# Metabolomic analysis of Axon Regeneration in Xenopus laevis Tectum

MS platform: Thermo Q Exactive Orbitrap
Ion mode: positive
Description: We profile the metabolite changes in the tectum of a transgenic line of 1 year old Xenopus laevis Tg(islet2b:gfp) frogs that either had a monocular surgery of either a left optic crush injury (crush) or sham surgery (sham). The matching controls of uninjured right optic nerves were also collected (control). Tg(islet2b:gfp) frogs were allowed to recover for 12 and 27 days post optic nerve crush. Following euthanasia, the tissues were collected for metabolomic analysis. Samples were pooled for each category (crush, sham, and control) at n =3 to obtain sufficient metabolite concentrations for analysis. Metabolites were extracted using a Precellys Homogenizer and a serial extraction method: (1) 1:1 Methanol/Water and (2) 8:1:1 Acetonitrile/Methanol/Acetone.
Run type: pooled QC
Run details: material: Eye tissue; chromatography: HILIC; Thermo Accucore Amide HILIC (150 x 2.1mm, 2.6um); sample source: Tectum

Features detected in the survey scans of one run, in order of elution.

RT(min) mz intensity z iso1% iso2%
14.46 365.1563 1.3e5 - - -
14.46 389.1766 1.3e5 1 22 -
14.46 150.1274 1.2e5 - - -
14.46 240.1799 1.2e5 - - -
14.46 393.2085 1.2e5 1 21 -
14.46 312.2888 1.2e5 1 20 -
14.46 228.2681 1.2e5 - - -
14.46 318.2914 1.2e5 1 16 42
14.46 664.4614 1.2e5 1 36 -
14.46 409.1824 1.1e5 1 15 -
14.46 344.2270 1.1e5 - - -
14.46 453.2084 1.1e5 1 18 -
14.46 371.0913 1.1e5 1 28 -
14.46 625.3906 1.1e5 1 29 -
14.46 97.0763 1.1e5 - - -
14.46 233.2007 1.1e5 - - -
14.46 119.1179 1.1e5 - - -
14.46 296.2423 1.1e5 - - -
14.46 205.1906 1.1e5 - - -
14.46 581.3645 1.1e5 1 31 -
14.46 160.1329 1.1e5 - - -
14.46 388.2529 1.0e5 - - -
14.46 118.0863 1.0e5 - - -
14.46 270.2784 1.0e5 1 18 -
14.46 729.4167 1.0e5 1 35 -
14.46 330.3146 1.0e5 1 24 -
14.46 114.1278 9.9e4 - - -
14.46 127.1229 9.9e4 - - -
14.46 318.2783 9.9e4 1 16 -
14.46 100.1123 9.9e4 - - -
14.46 336.2734 9.7e4 1 24 -
14.46 300.2009 9.6e4 - - -
14.46 122.0964 9.2e4 - - -
14.46 488.3568 9.0e4 1 31 -
14.46 509.2864 8.9e4 1 36 -
14.46 708.4874 8.8e4 1 38 -
14.46 437.2346 8.6e4 - - -
14.46 387.0861 8.5e4 1 23 -
14.46 391.1923 8.4e4 1 27 -
14.46 497.2345 8.3e4 1 21 -
14.46 449.2861 8.3e4 1 23 -
14.46 136.1119 8.2e4 - - -
14.46 254.2836 8.1e4 - - -
14.46 326.3772 8.1e4 1 26 -
14.46 250.2006 8.1e4 - - -
14.46 321.1301 7.9e4 - - -
14.46 158.1536 7.9e4 - - -
14.46 348.3250 7.6e4 1 27 -
14.46 251.1847 7.4e4 - - -
14.46 155.1539 7.3e4 - - -
14.46 242.2836 7.0e4 - - -
14.46 368.4241 6.8e4 - - -
14.46 277.1042 6.8e4 - - -
14.46 233.0780 6.8e4 - - -
14.46 222.1695 6.7e4 - - -
14.46 268.2111 6.7e4 - - -
14.46 302.2835 6.7e4 - - -
14.46 481.2607 6.6e4 - - -
14.46 432.2792 6.6e4 - - -
14.46 193.1809 6.5e4 - - -
14.46 158.9637 6.4e4 - - -
14.46 314.3044 6.3e4 - - -
14.46 374.3407 6.3e4 - - -
14.46 129.1385 6.1e4 - - -
14.46 631.2994 6.1e4 1 38 36
14.46 242.9249 6.0e4 - - -
14.46 173.0781 6.0e4 - - -
14.46 541.2607 6.0e4 - - -
14.46 108.0809 5.9e4 - - -
14.46 476.3052 5.9e4 - - -
14.46 270.3148 5.9e4 - - -
14.46 405.0522 5.9e4 - - -
14.46 123.0790 5.9e4 - - -
14.46 328.2321 5.8e4 - - -
14.46 120.0808 5.8e4 - - -
14.46 669.4167 5.8e4 1 32 -
14.46 342.1009 5.8e4 - - -
14.46 587.2733 5.7e4 1 42 36
14.46 116.1434 5.7e4 - - -
14.46 271.1509 5.6e4 - - -
14.46 479.0943 5.6e4 - - -
14.46 169.1696 5.4e4 - - -
14.46 188.1641 5.4e4 - - -
14.46 128.1432 5.3e4 - - -
14.46 148.1329 5.3e4 - - -
14.46 289.1403 5.2e4 - - -
14.46 280.2991 5.1e4 - - -
14.46 81.0452 5.1e4 - - -
14.46 773.4431 5.0e4 1 61 -
14.46 148.9931 5.0e4 - - -
14.46 174.1486 5.0e4 - - -
14.46 350.1659 4.9e4 - - -
14.46 212.1487 4.9e4 - - -
14.46 301.0744 4.9e4 - - -
14.46 141.1019 4.8e4 - - -
14.46 186.1848 4.8e4 - - -
14.46 405.2600 4.7e4 - - -
14.46 472.3620 4.7e4 - - -
14.46 121.9743 4.7e4 - - -
14.46 294.9382 4.6e4 - - -
14.46 444.3307 4.5e4 - - -
14.46 425.2861 4.5e4 - - -
14.46 176.1430 4.5e4 - - -
14.46 144.1380 4.4e4 - - -
14.46 183.1618 4.4e4 - - -
14.46 328.3201 4.4e4 - - -
14.46 172.1692 4.3e4 - - -
14.46 91.0545 4.3e4 - - -
14.46 495.0892 4.2e4 1 37 -
14.46 157.1696 4.1e4 - - -
14.46 200.2004 4.1e4 - - -
14.46 278.2319 4.1e4 - - -
14.46 272.2940 4.0e4 - - -
14.46 195.1223 4.0e4 - - -
14.46 106.0653 3.9e4 - - -
14.46 520.3316 3.8e4 - - -
14.46 713.4425 3.8e4 1 52 -
14.46 196.1441 3.8e4 - - -
14.46 362.9252 3.8e4 - - -
14.46 90.9770 3.8e4 - - -
14.46 257.1353 3.8e4 - - -
14.46 525.2869 3.7e4 - - -
14.46 169.1331 3.7e4 - - -
14.46 675.3253 3.7e4 - - -
14.46 719.3513 3.7e4 - - -
14.46 213.1092 3.7e4 - - -
14.46 560.4142 3.6e4 - - -
14.46 117.1023 3.6e4 - - -
14.46 285.3273 3.6e4 - - -
14.46 375.1610 3.5e4 - - -
14.46 156.0418 3.5e4 - - -
14.46 140.0680 3.5e4 - - -
14.46 543.2470 3.5e4 - - -
14.46 403.1922 3.5e4 - - -
14.46 341.2653 3.5e4 - - -
14.46 312.3616 3.5e4 - - -
14.46 243.1828 3.4e4 - - -
14.46 585.2866 3.4e4 - - -
14.46 94.0655 3.4e4 - - -
14.46 380.2127 3.4e4 - - -
14.46 135.0147 3.4e4 - - -
14.46 164.1431 3.4e4 - - -
14.46 356.3149 3.3e4 - - -
14.46 388.3925 3.3e4 - - -
14.46 315.1770 3.3e4 - - -
14.46 231.0987 3.3e4 - - -
14.46 178.1223 3.3e4 - - -
14.46 796.5394 3.3e4 - - -
14.46 389.2497 3.2e4 - - -
14.46 214.2160 3.2e4 - - -
14.46 757.4685 3.2e4 - - -
14.46 228.2317 3.2e4 - - -
14.46 124.0756 3.2e4 - - -
14.46 516.3880 3.2e4 - - -
14.46 226.0115 3.1e4 - - -
14.46 329.1715 3.1e4 - - -
14.46 227.1248 3.1e4 - - -
14.46 183.1488 3.1e4 - - -
14.46 172.1328 3.0e4 - - -
14.46 130.1225 3.0e4 - - -
14.46 221.1855 3.0e4 - - -
14.46 372.2582 3.0e4 - - -
14.46 322.1343 3.0e4 - - -
14.46 233.1742 3.0e4 - - -
14.46 527.2733 2.9e4 - - -
14.46 752.5136 2.9e4 1 68 -
14.46 259.1510 2.9e4 - - -
14.46 817.4686 2.8e4 - - -
14.46 340.3202 2.8e4 - - -
14.46 168.1128 2.8e4 - - -
14.46 569.3132 2.7e4 - - -
14.46 294.2784 2.7e4 - - -
14.46 162.1274 2.7e4 - - -
14.46 291.2155 2.7e4 - - -
14.46 610.3698 2.6e4 - - -
14.46 355.2809 2.6e4 - - -
14.46 358.3458 2.6e4 - - -
14.46 181.1695 2.5e4 - - -
14.46 259.1146 2.5e4 - - -
14.56 102.1279 3.8e5 1 9 2
14.56 333.3332 2.4e5 - - -
14.56 324.1500 2.4e5 - - -
14.56 87.1001 2.1e5 - - -
14.56 97.0762 1.9e5 - - -
14.56 641.3639 1.3e5 - - -
14.56 305.3021 1.2e5 - - -
14.56 597.3378 1.2e5 - - -
14.56 305.1559 1.1e5 - - -
14.56 346.3092 1.1e5 - - -
14.56 100.1122 1.1e5 - - -
14.56 95.0606 1.0e5 - - -
14.56 87.0920 1.0e5 - - -
14.56 685.3901 9.7e4 - - -
14.56 532.3825 9.5e4 - - -
14.56 576.4086 8.7e4 1 39 -
14.56 493.3118 8.6e4 - - -
14.56 81.0451 8.5e4 - - -
14.56 537.3379 7.2e4 - - -
14.56 123.0789 7.2e4 - - -
14.56 409.1820 7.1e4 - - -
